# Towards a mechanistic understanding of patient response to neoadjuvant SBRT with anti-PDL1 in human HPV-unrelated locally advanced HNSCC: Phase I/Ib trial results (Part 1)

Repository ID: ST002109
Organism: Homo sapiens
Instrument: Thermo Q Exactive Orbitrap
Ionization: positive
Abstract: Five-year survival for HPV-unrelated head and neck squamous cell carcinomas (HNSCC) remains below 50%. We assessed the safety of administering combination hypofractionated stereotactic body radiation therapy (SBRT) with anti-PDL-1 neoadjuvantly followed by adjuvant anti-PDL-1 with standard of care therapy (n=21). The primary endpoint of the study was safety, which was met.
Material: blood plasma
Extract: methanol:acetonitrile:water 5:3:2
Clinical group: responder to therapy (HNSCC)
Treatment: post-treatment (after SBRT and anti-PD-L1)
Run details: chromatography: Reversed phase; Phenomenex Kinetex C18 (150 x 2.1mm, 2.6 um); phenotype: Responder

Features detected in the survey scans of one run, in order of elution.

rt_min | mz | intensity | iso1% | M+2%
2.00 | 270.206 | 1.5e4 | - | -
2.01 | 344.279 | 1.7e5 | - | -
2.01 | 403.233 | 1.1e5 | 33 | -
2.01 | 314.240 | 9.3e4 | - | -
2.01 | 420.259 | 7.3e4 | - | -
2.01 | 130.533 | 3.3e4 | - | -
2.01 | 277.216 | 2.7e4 | - | -
2.01 | 69.071 | 2.3e4 | - | -
2.01 | 376.305 | 2.3e4 | - | -
2.01 | 800.671 | 2.1e4 | - | -
2.01 | 656.225 | 2.1e4 | - | -
2.01 | 241.216 | 1.8e4 | - | -
2.01 | 346.009 | 1.6e4 | - | -
2.01 | 469.240 | 1.9e5 | 24 | -
2.01 | 230.248 | 1.4e5 | - | -
2.01 | 254.248 | 9.0e4 | - | -
2.01 | 82.639 | 7.8e4 | - | -
2.01 | 353.230 | 5.6e4 | - | -
2.01 | 268.154 | 5.5e4 | - | -
2.01 | 366.162 | 4.2e4 | - | -
2.01 | 136.022 | 3.8e4 | - | -
2.01 | 483.364 | 1.6e4 | - | -
2.02 | 492.316 | 2.9e5 | 29 | -
2.02 | 813.616 | 2.7e4 | - | -
2.02 | 537.149 | 2.0e4 | - | -
2.03 | 429.248 | 1.6e5 | 21 | -
2.03 | 526.293 | 1.2e5 | 28 | -
2.03 | 454.292 | 9.8e4 | 23 | -
2.03 | 627.298 | 9.6e4 | 40 | -
2.03 | 587.306 | 8.0e4 | 36 | -
2.03 | 221.117 | 3.6e4 | - | -
2.03 | 338.341 | 3.4e4 | - | -
2.03 | 830.565 | 1.8e4 | - | -
2.03 | 622.343 | 2.8e5 | 35 | 10
2.03 | 620.363 | 2.7e5 | 35 | -
2.03 | 82.639 | 1.2e5 | - | -
2.03 | 373.273 | 9.2e4 | 22 | -
2.03 | 557.295 | 7.3e4 | 39 | -
2.03 | 264.090 | 6.8e4 | - | -
2.03 | 651.377 | 6.4e4 | - | -
2.03 | 478.292 | 4.1e4 | - | -
2.03 | 345.283 | 4.0e4 | - | -
2.03 | 605.316 | 3.8e4 | - | -
2.03 | 197.165 | 3.6e4 | - | -
2.03 | 229.180 | 3.5e4 | - | -
2.03 | 358.295 | 3.5e4 | - | -
2.03 | 193.159 | 3.5e4 | - | -
2.03 | 348.274 | 3.4e4 | - | -
2.03 | 309.206 | 3.1e4 | - | -
2.03 | 327.216 | 2.9e4 | - | -
2.03 | 394.295 | 2.8e4 | - | -
2.03 | 229.143 | 2.6e4 | - | -
2.03 | 190.050 | 2.6e4 | - | -
2.03 | 121.101 | 2.6e4 | - | -
2.03 | 221.154 | 2.5e4 | - | -
2.03 | 485.214 | 2.4e4 | - | -
2.03 | 815.692 | 2.3e4 | - | -
2.03 | 173.078 | 2.2e4 | - | -
2.03 | 94.066 | 2.2e4 | - | -
2.03 | 255.251 | 2.0e4 | - | -
2.03 | 214.253 | 2.0e4 | - | -
2.03 | 151.061 | 1.8e4 | - | -
2.03 | 716.522 | 1.6e4 | - | -
2.03 | 740.521 | 1.5e4 | - | -
2.04 | 191.164 | 8.1e4 | - | -
2.04 | 370.295 | 2.1e5 | 25 | -
2.04 | 224.062 | 1.3e5 | - | -
2.04 | 598.291 | 1.3e5 | - | -
2.04 | 254.175 | 1.1e5 | - | -
2.04 | 219.138 | 9.6e4 | - | -
2.04 | 232.154 | 8.2e4 | - | -
2.04 | 233.111 | 5.9e4 | - | -
2.04 | 109.065 | 5.3e4 | - | -
2.04 | 750.390 | 4.7e4 | - | -
2.04 | 85.068 | 4.6e4 | - | -
2.04 | 270.262 | 4.1e4 | - | -
2.04 | 273.253 | 2.7e4 | - | -
2.04 | 282.206 | 2.3e4 | - | -
2.04 | 534.295 | 2.1e4 | - | -
2.04 | 384.324 | 1.6e4 | - | -
2.04 | 764.600 | 1.6e4 | - | -
2.04 | 814.628 | 1.6e4 | - | -
2.05 | 777.609 | 1.8e4 | - | -
2.06 | 279.093 | 3.2e5 | 21 | -
2.06 | 251.128 | 2.5e5 | 11 | -
2.06 | 269.258 | 2.4e5 | - | -
2.06 | 450.321 | 1.8e5 | 32 | -
2.06 | 432.310 | 1.1e5 | - | -
2.06 | 268.263 | 9.1e4 | - | -
2.06 | 302.305 | 5.7e4 | - | -
2.06 | 177.164 | 5.6e4 | - | -
2.06 | 613.261 | 5.1e4 | - | -
2.06 | 595.346 | 4.7e4 | - | -
2.06 | 414.300 | 3.9e4 | - | -
2.06 | 324.159 | 3.8e4 | - | -
2.06 | 192.138 | 3.8e4 | - | -
2.06 | 599.293 | 3.3e4 | - | -
2.06 | 180.102 | 2.7e4 | - | -
2.06 | 406.243 | 2.6e4 | - | -
2.06 | 591.317 | 2.3e4 | - | -
2.06 | 771.571 | 2.2e4 | - | -
2.06 | 281.165 | 2.0e4 | - | -
2.06 | 772.620 | 2.0e4 | - | -
2.06 | 755.345 | 2.0e4 | - | -
2.06 | 467.348 | 2.0e4 | - | -
2.06 | 836.609 | 1.8e4 | - | -
2.06 | 707.540 | 1.6e4 | - | -
2.06 | 773.652 | 1.5e4 | - | -
2.06 | 809.649 | 1.3e4 | - | -
2.06 | 750.542 | 1.3e4 | - | -
2.06 | 156.991 | 1.2e4 | - | -
2.06 | 788.670 | 1.1e4 | - | -
2.07 | 209.117 | 6.7e4 | - | -
2.07 | 170.154 | 3.3e4 | - | -
2.07 | 396.311 | 1.7e4 | - | -
2.07 | 764.522 | 7.8e3 | - | -
2.07 | 650.374 | 3.8e5 | 34 | 6
2.07 | 655.329 | 1.8e5 | 32 | -
2.07 | 678.405 | 1.8e5 | 35 | -
2.07 | 615.337 | 7.8e4 | 35 | -
2.07 | 633.347 | 7.0e4 | 30 | -
2.07 | 177.091 | 3.3e4 | - | -
2.07 | 270.315 | 2.0e4 | - | -
2.07 | 225.148 | 1.9e4 | - | -
2.07 | 329.316 | 1.8e4 | - | -
2.07 | 671.303 | 1.8e4 | - | -
2.07 | 724.526 | 1.4e4 | - | -
2.07 | 796.524 | 1.3e4 | - | -
2.07 | 120.081 | 9.1e3 | - | -
2.07 | 213.983 | 8.1e3 | - | -
2.08 | 104.071 | 9.0e3 | - | -
2.09 | 778.421 | 8.6e4 | 36 | -
2.09 | 327.008 | 4.8e4 | - | -
2.09 | 329.005 | 4.5e4 | - | -
2.09 | 783.377 | 3.5e4 | 57 | -
2.09 | 311.185 | 2.2e4 | - | -
2.09 | 83.082 | 1.3e4 | - | -
2.09 | 331.002 | 1.3e4 | - | -
2.09 | 194.154 | 1.0e4 | - | -
2.09 | 247.096 | 1.0e4 | - | -
2.10 | 761.395 | 3.7e4 | 31 | -
2.10 | 305.222 | 3.4e4 | - | -
2.10 | 105.111 | 2.8e4 | - | -
2.10 | 445.280 | 2.3e4 | - | -
2.10 | 462.306 | 9.6e3 | - | -
2.10 | 69.071 | 8.7e3 | - | -
2.10 | 87.056 | 7.4e3 | - | -
2.10 | 258.206 | 6.6e3 | - | -
2.10 | 387.193 | 3.3e4 | - | -
2.10 | 283.238 | 2.8e4 | - | -
2.10 | 177.055 | 2.4e4 | - | -
2.10 | 300.289 | 1.5e4 | - | -
2.10 | 223.096 | 1.2e4 | - | -
2.10 | 798.538 | 1.0e4 | - | -
2.10 | 342.336 | 7.9e3 | - | -
2.11 | 460.269 | 1.7e5 | 25 | -
2.11 | 299.149 | 8.9e3 | - | -
2.11 | 190.050 | 8.7e3 | - | -
2.11 | 330.228 | 7.7e3 | - | -
2.11 | 253.216 | 5.6e3 | - | -
2.11 | 153.127 | 4.8e3 | - | -
2.12 | 432.238 | 1.7e5 | 30 | 4
2.12 | 225.196 | 5.5e4 | 19 | 15
2.12 | 372.311 | 5.0e4 | 18 | -
2.12 | 119.086 | 4.0e4 | - | -
2.12 | 295.190 | 3.7e4 | - | -
2.12 | 438.196 | 1.1e4 | - | -
2.12 | 488.300 | 7.7e3 | - | -
2.12 | 742.536 | 6.1e3 | - | -
2.12 | 327.271 | 5.9e3 | - | -
2.12 | 820.524 | 5.6e3 | - | -
2.13 | 304.300 | 1.4e5 | 21 | -
2.13 | 286.143 | 3.9e4 | - | -
2.13 | 836.462 | 3.1e4 | - | -
2.13 | 453.167 | 3.0e4 | 23 | -
2.13 | 172.170 | 2.5e4 | - | -
2.13 | 281.138 | 2.3e4 | - | -
2.13 | 841.418 | 2.1e4 | 47 | -
2.13 | 706.436 | 2.0e4 | - | -
2.13 | 135.081 | 1.9e4 | - | -
2.13 | 634.379 | 1.5e4 | - | -
2.13 | 213.196 | 8.7e3 | - | -
2.13 | 506.332 | 7.3e3 | - | -
2.13 | 174.149 | 5.4e3 | - | -
2.13 | 166.086 | 4.9e3 | - | -
2.13 | 806.453 | 8.3e4 | 40 | -
2.13 | 683.361 | 5.5e4 | 33 | -
2.13 | 811.408 | 5.1e4 | 45 | -
2.13 | 263.081 | 2.8e4 | - | -
2.13 | 789.426 | 2.7e4 | - | -
2.13 | 258.279 | 1.4e4 | - | -
2.13 | 834.484 | 1.2e4 | - | -
2.14 | 416.215 | 1.1e5 | 16 | -
2.14 | 437.193 | 4.3e4 | - | -
2.14 | 184.170 | 3.6e4 | - | -
2.14 | 112.076 | 1.9e4 | - | -
2.14 | 585.270 | 1.3e4 | - | -
2.14 | 179.106 | 1.1e4 | - | -
2.14 | 201.185 | 8.6e3 | - | -
2.14 | 795.571 | 6.9e3 | - | -
2.15 | 212.201 | 1.2e5 | 14 | -
2.15 | 161.132 | 6.4e4 | 14 | -
2.15 | 398.326 | 3.9e4 | - | -
2.15 | 267.075 | 8.5e3 | - | -
2.16 | 251.102 | 1.2e4 | - | -
2.17 | 256.300 | 1.1e5 | 20 | -
2.17 | 623.342 | 3.2e4 | 34 | -
2.17 | 640.368 | 1.1e4 | - | -
2.17 | 194.117 | 7.5e3 | - | -
2.17 | 418.243 | 7.7e4 | 22 | -
2.17 | 401.217 | 3.1e4 | - | -
2.17 | 864.493 | 2.7e4 | 41 | -
2.17 | 423.198 | 2.3e4 | - | -
2.17 | 869.449 | 2.2e4 | - | -
2.17 | 448.342 | 2.1e4 | - | -
2.18 | 170.096 | 1.6e4 | - | -
2.18 | 302.232 | 1.4e4 | - | -
2.18 | 307.188 | 9.5e3 | - | -
2.18 | 149.060 | 7.2e3 | - | -
2.18 | 465.128 | 5.6e3 | - | -
2.18 | 85.048 | 4.4e3 | - | -
2.19 | 424.342 | 2.7e5 | 27 | -
2.19 | 298.347 | 1.5e4 | - | -
2.19 | 285.206 | 1.1e4 | - | -
2.19 | 82.639 | 1.1e4 | - | -
2.19 | 296.295 | 1.0e4 | - | -
2.19 | 183.080 | 7.8e3 | - | -
2.19 | 310.310 | 5.5e3 | - | -
2.20 | 279.207 | 2.0e4 | - | -
2.20 | 391.284 | 6.4e3 | - | -
2.21 | 195.102 | 1.4e4 | - | -
2.21 | 209.154 | 8.5e3 | - | -
2.21 | 269.107 | 6.1e3 | - | -
2.21 | 357.279 | 7.6e3 | - | -
2.21 | 111.117 | 6.2e3 | - | -
2.22 | 123.055 | 8.3e4 | - | -
2.22 | 219.123 | 8.1e3 | - | -
2.22 | 96.045 | 7.5e3 | - | -
2.22 | 115.095 | 5.5e3 | - | -
2.22 | 99.045 | 4.6e3 | - | -
2.24 | 604.332 | 2.0e5 | 30 | -
2.24 | 609.288 | 1.4e5 | 27 | -
2.24 | 281.165 | 4.4e4 | 18 | -
2.24 | 632.364 | 4.0e4 | - | -
2.24 | 587.305 | 2.1e4 | - | -
2.24 | 198.185 | 8.2e3 | - | -
2.24 | 153.139 | 7.3e3 | - | -
2.24 | 186.185 | 6.8e3 | - | -
2.24 | 136.112 | 6.4e3 | - | -
2.24 | 279.232 | 5.8e3 | - | -
2.24 | 248.059 | 7.8e3 | - | -
2.24 | 105.045 | 5.3e3 | - | -
2.25 | 114.043 | 5.3e3 | - | -
2.26 | 429.248 | 3.6e5 | 24 | 4
2.26 | 474.306 | 1.5e5 | 25 | -
2.26 | 467.204 | 6.7e4 | 24 | -
2.27 | 332.331 | 7.7e4 | 24 | -
2.27 | 140.011 | 1.4e4 | - | -
2.27 | 100.113 | 9.9e3 | - | -
2.27 | 85.029 | 7.7e3 | - | -
2.28 | 267.172 | 7.5e4 | - | -
2.28 | 235.169 | 1.7e4 | - | -
2.28 | 356.069 | 8.5e3 | - | -
2.28 | 257.114 | 7.8e3 | - | -
2.28 | 111.021 | 7.5e3 | - | -
2.29 | 104.107 | 2.8e5 | - | -
2.29 | 83.486 | 1.9e4 | - | -
2.29 | 134.045 | 7.5e3 | - | -
2.29 | 123.055 | 1.4e5 | - | -
2.29 | 150.066 | 7.8e4 | - | -
2.29 | 253.227 | 2.4e4 | - | -
2.29 | 365.136 | 1.3e4 | - | -
2.29 | 256.061 | 9.9e3 | - | -
2.29 | 222.099 | 6.9e3 | - | -
2.30 | 400.342 | 1.3e5 | 24 | -
2.30 | 163.075 | 1.7e4 | - | -
2.30 | 200.201 | 1.3e4 | - | -
2.30 | 171.138 | 8.4e3 | - | -
2.30 | 85.053 | 8.4e3 | - | -
2.30 | 79.030 | 7.6e3 | - | -
2.30 | 168.113 | 7.3e3 | - | -
2.31 | 322.078 | 1.4e4 | - | -
2.31 | 274.012 | 1.2e4 | - | -
2.31 | 115.076 | 7.7e3 | - | -
2.31 | 140.126 | 7.5e3 | - | -
2.31 | 660.395 | 8.1e4 | - | -
2.31 | 653.293 | 7.8e4 | 38 | -
2.31 | 615.337 | 5.5e4 | 51 | -
2.31 | 85.068 | 1.9e4 | - | -
2.31 | 81.018 | 9.6e3 | - | -
2.31 | 241.074 | 9.4e3 | - | -
2.31 | 206.058 | 8.1e3 | - | -
2.32 | 150.077 | 8.5e3 | - | -
2.32 | 478.322 | 8.3e3 | - | -
2.32 | 79.042 | 6.7e3 | - | -
2.33 | 232.985 | 2.7e4 | - | -
2.33 | 83.082 | 2.3e4 | - | -
2.33 | 112.896 | 2.0e4 | - | -
2.33 | 219.174 | 1.7e4 | - | -
2.33 | 160.080 | 1.1e4 | - | -
2.33 | 125.035 | 1.0e4 | - | -
2.33 | 595.135 | 1.0e4 | - | -
2.33 | 209.154 | 9.8e3 | - | -
2.33 | 167.082 | 9.7e3 | - | -
2.33 | 124.076 | 9.1e3 | - | -
2.33 | 130.098 | 8.1e3 | - | -
2.33 | 538.150 | 7.9e3 | - | -
2.33 | 269.107 | 7.9e3 | - | -
2.33 | 174.128 | 6.8e3 | - | -
2.33 | 426.357 | 2.9e5 | 29 | -
2.33 | 101.108 | 1.2e4 | - | -
2.33 | 366.373 | 1.1e4 | - | -
2.33 | 390.112 | 9.4e3 | - | -
2.34 | 196.091 | 1.1e4 | - | -
2.35 | 149.023 | 9.9e4 | - | -
2.35 | 279.159 | 9.4e4 | 20 | -
2.35 | 301.141 | 3.4e4 | - | -
2.35 | 326.378 | 3.4e4 | - | -
2.35 | 205.086 | 2.1e4 | - | -
2.35 | 190.050 | 1.9e4 | - | -
2.35 | 82.639 | 1.2e4 | - | -
2.35 | 555.176 | 7.8e3 | - | -
2.36 | 104.107 | 3.2e5 | - | -
2.36 | 150.066 | 9.1e4 | - | -
2.36 | 113.060 | 5.7e4 | - | -
2.36 | 126.074 | 1.4e4 | - | -
2.36 | 147.079 | 1.3e4 | - | -
2.36 | 96.045 | 1.2e4 | - | -
2.36 | 97.053 | 1.0e4 | - | -
2.36 | 156.065 | 9.9e3 | - | -
2.37 | 284.331 | 1.8e4 | - | -
2.37 | 340.357 | 1.7e4 | - | -
2.37 | 272.258 | 1.6e4 | - | -
2.37 | 166.086 | 1.2e4 | - | -
2.37 | 142.050 | 1.1e4 | - | -
2.37 | 103.087 | 9.7e3 | - | -
2.37 | 216.088 | 8.6e3 | - | -
2.37 | 429.088 | 7.5e3 | - | -
2.38 | 83.041 | 2.3e4 | - | -
2.38 | 374.099 | 1.2e4 | - | -
2.38 | 109.059 | 1.0e4 | - | -
2.38 | 181.085 | 9.2e3 | - | -
2.38 | 156.102 | 8.8e3 | - | -
2.38 | 794.564 | 8.2e3 | - | -
2.38 | 70.030 | 8.2e3 | - | -
2.38 | 180.113 | 7.8e3 | - | -
2.38 | 92.035 | 2.6e4 | - | -
2.38 | 116.046 | 1.3e4 | - | -
2.38 | 131.534 | 9.0e3 | - | -
2.38 | 79.043 | 8.8e3 | - | -
2.38 | 71.025 | 8.2e3 | - | -
2.38 | 129.102 | 8.0e3 | - | -
2.38 | 127.106 | 6.9e3 | - | -
2.38 | 72.058 | 6.7e3 | - | -
2.39 | 299.079 | 1.1e4 | - | -
2.39 | 125.059 | 1.1e4 | - | -
2.39 | 357.067 | 7.7e3 | - | -
2.39 | 115.070 | 7.7e3 | - | -
2.40 | 123.056 | 1.6e5 | - | -
2.40 | 118.070 | 3.8e4 | - | -
2.40 | 465.128 | 1.2e4 | - | -
2.40 | 85.062 | 1.2e4 | - | -
2.40 | 173.129 | 8.8e3 | - | -
2.40 | 154.093 | 8.3e3 | - | -
2.40 | 70.041 | 7.5e3 | - | -
2.40 | 83.487 | 1.5e4 | - | -
2.40 | 192.088 | 1.1e4 | - | -
2.40 | 256.263 | 1.1e4 | - | -
2.40 | 227.104 | 1.1e4 | - | -
2.40 | 150.078 | 1.0e4 | - | -
2.40 | 151.070 | 9.9e3 | - | -
2.40 | 356.070 | 9.4e3 | - | -
2.40 | 152.045 | 8.4e3 | - | -
2.40 | 99.045 | 8.1e3 | - | -
2.40 | 538.149 | 7.6e3 | - | -
2.40 | 178.081 | 7.2e3 | - | -
2.41 | 298.082 | 1.4e4 | - | -
2.41 | 178.098 | 9.8e3 | - | -
2.42 | 660.395 | 3.7e5 | 37 | 9
2.42 | 688.426 | 5.5e4 | - | -
2.42 | 681.324 | 4.6e4 | - | -
2.42 | 643.368 | 4.2e4 | - | -
2.42 | 595.136 | 9.9e3 | - | -
2.42 | 207.033 | 9.9e3 | - | -
2.42 | 224.067 | 1.3e4 | - | -
2.42 | 121.059 | 1.1e4 | - | -
2.42 | 135.003 | 9.8e3 | - | -
2.42 | 116.053 | 9.4e3 | - | -
2.42 | 118.065 | 8.2e3 | - | -
2.42 | 135.075 | 7.8e3 | - | -
2.42 | 135.055 | 6.9e3 | - | -
2.43 | 114.079 | 1.0e4 | - | -
2.43 | 103.087 | 9.4e3 | - | -
2.43 | 281.052 | 9.1e3 | - | -
2.44 | 82.638 | 2.2e4 | - | -
2.44 | 83.081 | 1.9e4 | - | -
2.44 | 173.079 | 8.5e3 | - | -
2.44 | 164.093 | 7.9e3 | - | -
2.44 | 83.082 | 1.6e4 | - | -
2.44 | 518.322 | 1.1e4 | - | -
